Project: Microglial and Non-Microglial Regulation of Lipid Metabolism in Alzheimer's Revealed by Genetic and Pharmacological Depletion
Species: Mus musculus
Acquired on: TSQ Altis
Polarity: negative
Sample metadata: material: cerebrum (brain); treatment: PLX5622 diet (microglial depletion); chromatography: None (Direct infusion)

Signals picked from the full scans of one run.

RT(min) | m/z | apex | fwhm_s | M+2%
0.32 | 640.6 | 1.1e4 | 4 | -
0.33 | 982.6 | 2.9e4 | 6 | -
0.33 | 905.5 | 2.2e4 | 4 | -
0.33 | 959.1 | 1.9e4 | 14 | -
0.33 | 633.3 | 1.8e4 | 7 | -
0.33 | 961.3 | 1.5e4 | 11 | -
0.35 | 755.5 | 6.3e4 | 2 | -
0.35 | 858.4 | 5.6e4 | 6 | -
0.35 | 823.6 | 4.8e4 | 6 | -
0.35 | 987.4 | 2.8e4 | 6 | -
0.35 | 951.1 | 2.2e4 | 18 | -
0.35 | 920.4 | 2.2e4 | 6 | -
0.35 | 942.4 | 2.1e4 | 7 | -
0.35 | 996.6 | 2.0e4 | 8 | -
0.35 | 941.1 | 1.9e4 | 10 | -
0.35 | 939.2 | 1.9e4 | 10 | -
0.35 | 639.2 | 1.8e4 | 4 | -
0.35 | 636.8 | 1.7e4 | 6 | -
0.35 | 938.1 | 1.5e4 | 6 | -
0.35 | 853.8 | 1.4e4 | 7 | -
0.35 | 663.7 | 1.3e4 | 3 | -
0.36 | 665.4 | 3.8e4 | 11 | -
0.36 | 978.8 | 2.6e4 | 5 | -
0.36 | 659.6 | 2.6e4 | 2 | -
0.36 | 632.6 | 1.7e4 | 7 | -
0.37 | 902.4 | 3.4e4 | 4 | -
0.37 | 980.8 | 3.1e4 | 18 | -
0.37 | 975.6 | 2.5e4 | 5 | -
0.37 | 990.6 | 2.4e4 | 13 | -
0.37 | 956.2 | 2.0e4 | 4 | -
0.37 | 706.2 | 1.9e4 | 14 | -
0.37 | 616.2 | 1.7e4 | 9 | -
0.39 | 759.7 | 5.3e4 | 8 | -
0.39 | 648.7 | 3.1e4 | 8 | -
0.39 | 949.3 | 3.0e4 | 6 | -
0.39 | 669.4 | 2.9e4 | 15 | -
0.39 | 936.7 | 2.8e4 | 4 | -
0.39 | 691.3 | 2.7e4 | 11 | -
0.39 | 977.0 | 2.7e4 | 6 | -
0.39 | 940.5 | 2.2e4 | 9 | -
0.39 | 896.8 | 1.7e4 | 6 | -
0.39 | 616.7 | 1.2e4 | 10 | -
0.39 | 661.7 | 9.8e3 | 5 | -
0.40 | 770.4 | 5.5e4 | 5 | -
0.40 | 815.3 | 3.2e4 | 9 | -
0.40 | 958.7 | 3.1e4 | 39 | -
0.40 | 997.2 | 2.7e4 | 4 | -
0.40 | 971.8 | 2.7e4 | 4 | -
0.40 | 843.9 | 2.6e4 | 7 | -
0.40 | 961.6 | 2.5e4 | 18 | -
0.40 | 939.8 | 2.4e4 | 6 | -
0.40 | 897.8 | 1.6e4 | 10 | -
0.41 | 860.7 | 6.8e4 | 15 | -
0.41 | 619.4 | 5.0e4 | 35 | -
0.41 | 909.6 | 4.1e4 | 10 | -
0.41 | 639.5 | 4.0e4 | 7 | -
0.41 | 984.9 | 3.4e4 | 6 | -
0.41 | 928.5 | 3.0e4 | 21 | -
0.41 | 618.4 | 3.0e4 | 9 | -
0.41 | 808.0 | 3.0e4 | 6 | -
0.41 | 922.3 | 2.6e4 | 8 | -
0.41 | 947.5 | 2.5e4 | 7 | -
0.41 | 969.7 | 2.4e4 | 16 | -
0.41 | 622.4 | 2.3e4 | 11 | -
0.41 | 996.2 | 2.0e4 | 6 | -
0.41 | 995.0 | 2.0e4 | 14 | -
0.41 | 931.1 | 1.8e4 | 4 | -
0.43 | 713.5 | 3.9e4 | 6 | -
0.43 | 620.3 | 3.6e4 | 18 | -
0.43 | 895.5 | 3.4e4 | 8 | -
0.43 | 943.6 | 3.1e4 | 3 | -
0.43 | 911.2 | 2.8e4 | 6 | -
0.43 | 991.8 | 2.7e4 | 8 | -
0.43 | 801.8 | 2.3e4 | 8 | -
0.43 | 652.2 | 1.9e4 | 15 | -
0.44 | 892.6 | 5.1e4 | 15 | -
0.44 | 869.5 | 4.0e4 | 18 | -
0.44 | 932.1 | 2.6e4 | 13 | -
0.44 | 803.9 | 2.5e4 | 5 | -
0.44 | 956.5 | 2.4e4 | 4 | -
0.44 | 662.5 | 2.1e4 | 13 | -
0.44 | 987.0 | 1.7e4 | 6 | -
0.45 | 821.9 | 5.6e4 | 8 | -
0.45 | 704.6 | 4.1e4 | 17 | -
0.45 | 899.6 | 3.6e4 | 5 | -
0.45 | 929.5 | 3.2e4 | 6 | -
0.45 | 950.8 | 2.9e4 | 10 | -
0.45 | 855.5 | 2.2e4 | 12 | -
0.47 | 801.5 | 5.2e4 | 21 | -
0.47 | 987.9 | 3.7e4 | 10 | -
0.47 | 968.7 | 2.5e4 | 16 | -
0.47 | 979.9 | 1.8e4 | 10 | -
0.47 | 607.9 | 1.2e4 | 3 | -
0.48 | 605.4 | 3.9e4 | 8 | -
0.48 | 960.4 | 3.2e4 | 5 | -
0.48 | 947.1 | 3.1e4 | 7 | -
0.48 | 697.1 | 2.9e4 | 6 | -
0.48 | 942.5 | 2.3e4 | 10 | -
0.48 | 975.8 | 2.0e4 | 7 | -
0.49 | 896.4 | 3.8e4 | 18 | -
0.49 | 692.6 | 3.5e4 | 5 | -
0.49 | 925.4 | 3.1e4 | 11 | -
0.49 | 667.1 | 2.8e4 | 6 | -
0.49 | 983.0 | 2.5e4 | 24 | -
0.49 | 993.0 | 1.4e4 | 9 | -
0.51 | 883.1 | 3.6e4 | 7 | -
0.51 | 954.5 | 3.3e4 | 6 | -
0.51 | 880.9 | 3.1e4 | 9 | -
0.51 | 978.6 | 2.8e4 | 6 | -
0.51 | 995.6 | 2.7e4 | 21 | -
0.51 | 626.4 | 2.6e4 | 22 | -
0.51 | 934.6 | 2.5e4 | 10 | -
0.52 | 704.3 | 3.5e4 | 8 | -
0.52 | 855.2 | 3.1e4 | 6 | -
0.52 | 939.1 | 3.0e4 | 11 | -
0.52 | 935.5 | 2.9e4 | 18 | -
0.52 | 897.9 | 2.7e4 | 4 | -
0.52 | 938.2 | 2.7e4 | 5 | -
0.52 | 918.7 | 2.5e4 | 14 | -
0.52 | 970.3 | 2.0e4 | 8 | -
0.54 | 733.4 | 4.0e4 | 16 | -
0.54 | 983.6 | 3.9e4 | 5 | -
0.54 | 868.6 | 3.6e4 | 18 | -
0.54 | 959.7 | 3.2e4 | 4 | -
0.54 | 997.6 | 3.1e4 | 14 | -
0.54 | 964.6 | 2.9e4 | 14 | -
0.54 | 967.5 | 2.7e4 | 17 | -
0.54 | 948.6 | 2.6e4 | 15 | -
0.54 | 999.5 | 2.1e4 | 12 | -
0.55 | 648.4 | 4.4e4 | 5 | -
0.55 | 910.9 | 2.7e4 | 8 | -
0.55 | 633.5 | 2.6e4 | 10 | -
0.55 | 662.3 | 2.4e4 | 6 | -
0.55 | 953.5 | 2.1e4 | 10 | -
0.56 | 861.8 | 4.3e4 | 7 | -
0.56 | 854.4 | 3.4e4 | 20 | -
0.56 | 968.0 | 3.3e4 | 10 | -
0.56 | 656.6 | 3.3e4 | 8 | -
0.56 | 853.4 | 3.2e4 | 13 | -
0.56 | 902.6 | 3.1e4 | 17 | -
0.56 | 950.4 | 2.9e4 | 11 | -
0.56 | 923.8 | 2.9e4 | 12 | -
0.56 | 994.6 | 2.9e4 | 9 | -
0.56 | 934.4 | 2.8e4 | 6 | -
0.56 | 663.7 | 2.2e4 | 5 | -
0.58 | 737.5 | 6.1e4 | 25 | -
0.58 | 719.7 | 3.4e4 | 9 | -
0.58 | 966.4 | 3.3e4 | 5 | -
0.58 | 911.7 | 3.1e4 | 23 | -
0.58 | 947.6 | 2.9e4 | 6 | -
0.58 | 963.6 | 2.5e4 | 29 | -
0.58 | 978.0 | 2.1e4 | 11 | -
0.59 | 880.5 | 4.2e4 | 11 | -
0.59 | 893.0 | 3.4e4 | 4 | -
0.59 | 941.1 | 2.0e4 | 7 | -
0.59 | 986.1 | 1.5e4 | 9 | -
0.60 | 945.6 | 2.9e4 | 18 | -
0.60 | 998.5 | 2.9e4 | 10 | -
0.60 | 668.6 | 2.6e4 | 7 | -
0.60 | 976.1 | 1.8e4 | 6 | -
0.60 | 710.0 | 1.7e4 | 12 | -
0.62 | 860.5 | 8.0e4 | 19 | -
0.62 | 714.4 | 4.6e4 | 11 | -
0.62 | 999.0 | 3.6e4 | 10 | -
0.62 | 872.6 | 3.6e4 | 18 | -
0.62 | 977.4 | 3.5e4 | 10 | -
0.62 | 942.7 | 3.0e4 | 18 | -
0.62 | 973.9 | 2.3e4 | 10 | -
0.62 | 633.1 | 2.1e4 | 5 | -
0.62 | 979.0 | 2.0e4 | 6 | -
0.62 | 954.0 | 2.0e4 | 5 | -
0.62 | 929.9 | 1.9e4 | 4 | -
0.63 | 735.7 | 4.5e4 | 16 | -
0.63 | 851.1 | 4.4e4 | 6 | -
0.63 | 715.7 | 3.8e4 | 8 | -
0.63 | 667.4 | 3.8e4 | 9 | -
0.63 | 988.3 | 3.1e4 | 11 | -
0.63 | 853.7 | 3.0e4 | 15 | -
0.63 | 938.6 | 2.9e4 | 14 | -
0.63 | 968.5 | 2.3e4 | 3 | -
0.63 | 971.9 | 1.9e4 | 8 | -
0.63 | 927.0 | 1.7e4 | 7 | -
0.64 | 959.6 | 3.7e4 | 4 | -
0.64 | 898.5 | 3.3e4 | 6 | -
0.64 | 962.4 | 2.9e4 | 12 | -
0.64 | 710.9 | 2.7e4 | 7 | -
0.64 | 640.5 | 2.7e4 | 9 | -
0.64 | 896.1 | 2.5e4 | 7 | -
0.64 | 992.3 | 1.8e4 | 7 | -
0.66 | 920.5 | 3.6e4 | 6 | -
0.66 | 931.6 | 3.2e4 | 6 | -
0.66 | 945.2 | 3.0e4 | 6 | -
0.66 | 905.1 | 2.3e4 | 6 | -
0.66 | 616.1 | 2.2e4 | 6 | -
0.66 | 966.0 | 1.6e4 | 5 | -
0.66 | 610.0 | 1.5e4 | 6 | -
0.67 | 663.4 | 4.2e4 | 18 | -
0.67 | 923.4 | 3.4e4 | 13 | -
0.67 | 913.4 | 3.2e4 | 8 | -
0.67 | 996.6 | 3.2e4 | 10 | -
